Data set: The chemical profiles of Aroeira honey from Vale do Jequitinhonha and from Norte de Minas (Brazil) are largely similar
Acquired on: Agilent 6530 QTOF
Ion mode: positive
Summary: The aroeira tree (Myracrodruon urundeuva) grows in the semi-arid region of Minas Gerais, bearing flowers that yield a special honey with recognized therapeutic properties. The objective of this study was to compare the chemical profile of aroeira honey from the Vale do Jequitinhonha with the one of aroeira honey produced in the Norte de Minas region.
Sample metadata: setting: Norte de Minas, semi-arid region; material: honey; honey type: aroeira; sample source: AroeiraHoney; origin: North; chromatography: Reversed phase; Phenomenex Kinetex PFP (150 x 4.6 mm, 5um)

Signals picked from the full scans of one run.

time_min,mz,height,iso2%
11.89,158.147,4.0e3,-
11.89,270.141,1.5e3,-
11.89,304.127,1.2e3,-
11.89,110.003,3.4e3,-
11.89,279.055,2.0e3,-
11.89,118.912,1.9e3,-
11.89,211.086,1.6e3,-
11.89,352.093,1.3e3,-
11.89,303.135,1.2e3,-
11.89,314.126,1.1e3,-
11.90,213.141,4.9e3,-
11.90,148.105,3.8e3,-
11.90,365.104,3.7e3,-
11.90,405.100,2.4e3,-
11.90,209.043,1.2e3,-
11.90,121.092,1.1e3,-
11.91,253.134,4.3e3,-
11.91,365.109,3.6e3,-
11.91,240.936,2.7e3,-
11.91,223.088,1.3e3,-
11.91,235.083,1.2e3,-
11.91,170.990,1.1e3,-
11.92,293.122,4.5e3,-
11.92,441.168,2.5e3,-
11.92,337.111,2.5e3,-
11.92,201.011,1.5e3,-
11.92,195.130,1.2e3,-
11.93,445.790,3.0e3,-
11.93,228.094,1.7e3,-
11.93,245.072,1.3e3,-
11.93,477.817,1.3e3,-
11.94,268.059,2.2e3,-
11.94,337.152,1.3e3,-
11.94,488.157,1.2e3,-
11.94,217.102,1.1e3,-
11.95,308.083,2.2e3,-
11.95,159.078,1.5e3,-
11.95,294.124,1.4e3,-
11.95,153.085,1.3e3,-
11.95,201.009,1.2e3,-
